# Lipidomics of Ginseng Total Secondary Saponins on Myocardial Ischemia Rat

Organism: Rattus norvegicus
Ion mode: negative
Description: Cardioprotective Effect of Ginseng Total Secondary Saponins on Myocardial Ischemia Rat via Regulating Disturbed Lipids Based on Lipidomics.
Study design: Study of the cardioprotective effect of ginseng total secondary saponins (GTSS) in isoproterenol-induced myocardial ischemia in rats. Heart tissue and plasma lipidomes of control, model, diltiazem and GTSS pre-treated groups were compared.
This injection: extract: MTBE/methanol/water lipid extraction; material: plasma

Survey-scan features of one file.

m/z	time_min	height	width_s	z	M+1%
980.741	14.22	3.2e3	4	-	-
844.628	14.22	2.1e3	5	1	64
829.559	14.24	5.2e3	36	-	-
1053.738	14.24	2.3e3	5	-	-
418.293	14.24	1.2e3	12	-	-
1011.766	14.26	1.2e4	8	1	56
805.581	14.26	2.3e3	8	-	-
986.713	14.26	2.2e3	4	-	-
1012.728	14.29	3.2e3	12	1	92
678.361	14.29	1.4e3	5	-	-
988.777	14.31	1.3e4	5	1	59
996.767	14.31	3.3e3	11	1	74
1014.793	14.33	3.7e3	11	-	-
754.695	14.35	2.9e3	5	-	-
680.657	14.35	2.6e3	9	-	-
922.582	14.35	2.6e3	13	-	-
842.471	14.35	2.4e3	34	-	-
710.668	14.35	2.4e3	7	-	-
610.419	14.35	1.9e3	7	-	-
716.492	14.35	1.4e3	17	-	-
832.597	14.36	2.0e3	33	-	-
852.581	14.36	1.9e3	9	-	-
717.474	14.40	1.3e3	10	-	-
739.658	14.42	3.5e3	5	-	-
712.638	14.44	3.7e3	7	-	-
870.550	14.44	3.0e3	20	-	-
790.655	14.46	2.5e3	8	-	-
854.579	14.47	3.7e3	10	-	-
988.727	14.49	5.0e3	13	1	59
883.495	14.49	3.0e3	10	-	-
828.503	14.49	2.9e3	28	-	-
962.712	14.49	2.0e3	11	-	-
792.533	14.51	1.5e3	14	-	-
982.788	14.53	4.2e3	8	1	63
801.541	14.53	1.3e3	11	-	-
779.520	14.55	6.2e3	71	-	-
832.498	14.55	3.1e3	32	-	-
805.582	14.55	2.7e3	13	-	-
1016.810	14.55	2.6e3	16	1	72
850.483	14.55	1.7e3	24	-	-
844.565	14.55	1.4e3	10	-	-
852.500	14.56	5.5e3	43	-	-
805.478	14.56	4.7e3	15	-	-
802.506	14.56	2.8e3	14	-	-
690.509	14.56	1.7e3	22	-	-
815.507	14.58	8.5e3	68	1	49
774.483	14.58	6.7e3	60	-	-
1013.782	14.58	4.9e3	5	1	62
898.581	14.58	2.8e3	24	-	-
1014.744	14.58	2.8e3	9	-	-
894.548	14.58	2.8e3	10	-	-
768.710	14.58	2.7e3	4	-	-
829.560	14.58	2.6e3	19	-	-
844.741	14.60	3.2e3	5	1	75
776.480	14.60	1.9e3	25	-	-
748.571	14.60	1.6e3	20	-	-
766.539	14.60	1.2e3	19	-	-
816.533	14.60	1.0e3	8	-	-
716.567	14.60	7.3e2	7	-	-
1173.251	14.64	1.3e4	5	1	101
879.597	14.64	2.4e3	44	-	-
1174.194	14.64	1.2e3	8	-	-
1192.282	14.66	6.1e3	4	-	-
1190.285	14.66	5.5e3	4	-	-
1165.264	14.66	5.3e3	5	-	-
985.798	14.66	4.1e3	7	1	60
1163.266	14.66	3.7e3	3	-	-
775.487	14.66	2.7e3	22	-	-
878.576	14.66	1.7e3	17	-	-
610.419	14.66	1.7e3	34	-	-
868.742	14.67	1.3e4	8	1	77
828.577	14.67	2.2e3	14	-	-
858.711	14.67	1.8e3	7	1	64
745.482	14.67	1.0e3	8	-	-
851.565	14.69	3.2e3	44	-	-
505.333	14.69	2.2e3	13	-	-
792.533	14.69	1.8e3	4	-	-
801.452	14.73	1.9e3	25	-	-
610.373	14.75	9.6e3	294	-	-
418.294	14.75	1.4e3	28	-	-
886.555	14.77	2.4e3	46	-	-
964.728	14.78	1.1e4	10	1	65
836.568	14.78	1.8e3	20	-	-
947.737	14.80	9.4e3	9	1	55
990.744	14.80	5.3e3	8	1	57
937.708	14.82	7.1e3	9	1	63
973.754	14.82	4.5e3	10	1	78
963.724	14.82	3.3e3	8	-	-
786.519	14.82	1.6e3	20	-	-
923.737	14.84	3.2e3	4	-	-
792.533	14.84	1.5e3	10	-	-
856.598	14.86	1.4e3	10	-	-
717.583	14.91	9.2e3	8	1	42
719.533	14.93	1.3e3	20	-	-
707.554	14.95	3.4e3	10	-	-
748.571	14.95	2.0e3	22	-	-
831.661	14.98	1.6e3	13	-	-
830.572	15.04	1.2e3	5	-	-
940.727	15.06	1.2e4	10	1	48
923.737	15.06	5.1e3	8	1	74
913.708	15.06	4.7e3	7	1	71
967.748	15.06	4.7e3	15	-	-
828.579	15.06	2.1e3	21	-	-
780.524	15.06	1.9e3	13	-	-
816.510	15.08	4.9e3	14	-	-
774.483	15.08	4.8e3	13	1	55
805.478	15.08	3.2e3	10	-	-
678.361	15.08	1.6e3	13	-	-
853.504	15.08	1.5e3	11	-	-
418.294	15.08	8.9e2	4	-	-
898.581	15.09	4.1e3	11	-	-
828.555	15.09	3.5e3	9	-	-
939.645	15.09	2.4e3	13	-	-
805.581	15.09	2.1e3	10	-	-
801.543	15.09	1.1e3	8	-	-
713.475	15.11	1.2e4	12	1	31
1013.830	15.11	7.1e3	9	1	76
740.494	15.11	5.2e3	11	-	-
896.773	15.11	3.1e3	9	-	-
792.533	15.11	1.9e3	5	-	-
922.582	15.11	1.7e3	13	-	-
852.500	15.13	5.0e3	11	-	-
801.502	15.13	4.1e3	10	1	43
883.496	15.13	2.4e3	9	-	-
819.550	15.13	1.4e3	11	-	-
939.724	15.15	4.6e3	12	-	-
966.743	15.17	8.9e3	12	-	-
850.483	15.17	1.5e3	9	-	-
845.676	15.17	1.2e3	7	-	-
949.753	15.20	8.5e3	10	1	58
992.759	15.20	2.6e3	11	1	65
762.521	15.22	2.6e3	20	-	-
610.419	15.22	1.6e3	17	-	-
804.565	15.22	1.2e3	5	-	-
917.731	15.24	3.3e3	9	-	-
976.772	15.24	2.2e3	11	-	-
899.737	15.26	1.2e4	8	1	70
889.708	15.26	5.2e3	9	1	58
942.743	15.28	4.8e3	11	1	58
925.753	15.28	4.6e3	8	1	79
831.662	15.28	1.4e3	19	-	-
916.727	15.29	6.5e3	11	-	-
951.680	15.33	1.4e3	5	-	-
976.837	15.37	6.6e3	9	1	56
870.550	15.37	2.5e3	28	-	-
852.500	15.38	4.4e3	24	-	-
968.759	15.38	3.6e3	21	1	97
922.583	15.38	1.9e3	10	-	-
854.578	15.40	3.2e3	21	-	-
805.478	15.42	2.7e3	13	-	-
950.821	15.42	2.3e3	8	-	-
905.580	15.42	1.8e3	16	-	-
804.565	15.42	1.3e3	10	-	-
894.549	15.44	2.4e3	25	-	-
994.775	15.46	2.2e3	12	-	-
775.487	15.48	3.1e3	20	-	-
780.524	15.48	2.4e3	28	-	-
832.497	15.48	2.1e3	20	-	-
951.769	15.48	1.4e3	4	-	-
725.510	15.49	4.0e3	16	-	-
836.567	15.49	2.4e3	14	-	-
940.649	15.49	2.1e3	22	-	-
850.485	15.49	1.3e3	20	-	-
792.532	15.51	1.4e3	17	-	-
791.491	15.53	3.2e3	25	-	-
774.483	15.55	5.6e3	27	-	-
600.391	15.55	2.3e3	17	-	-
829.507	15.55	1.5e3	7	-	-
418.294	15.55	1.4e3	14	-	-
715.471	15.59	8.0e3	16	1	37
802.505	15.59	2.0e3	24	-	-
740.494	15.60	1.2e4	20	1	41
976.837	15.60	7.7e3	8	1	57
828.555	15.60	5.4e3	19	-	-
853.579	15.62	8.6e3	20	-	-
951.823	15.62	1.9e3	10	-	-
627.409	15.62	1.3e3	8	-	-
776.480	15.64	1.6e3	8	-	-
801.502	15.68	4.2e3	28	-	-
924.805	15.68	2.1e3	7	-	-
891.723	15.75	7.7e3	9	1	81
945.762	15.75	3.6e3	8	-	-
860.696	15.75	2.4e3	51	-	-
901.752	15.77	1.1e4	9	1	72
918.743	15.77	9.6e3	10	1	61
928.772	15.77	3.0e3	7	-	-
786.520	15.77	1.5e3	7	-	-
917.740	15.79	2.6e3	7	-	-
944.758	15.82	5.6e3	10	-	-
927.769	15.82	4.1e3	8	-	-
845.678	15.88	1.6e3	43	-	-
968.824	15.90	3.5e3	9	1	86
970.774	15.90	2.1e3	12	-	-
774.483	15.91	4.8e3	47	-	-
828.502	15.91	2.5e3	12	-	-
894.548	15.91	2.3e3	21	-	-
611.377	15.93	2.6e3	23	-	-
898.581	15.95	2.5e3	15	-	-
922.583	15.95	1.7e3	11	-	-
952.836	15.97	1.3e4	9	1	63
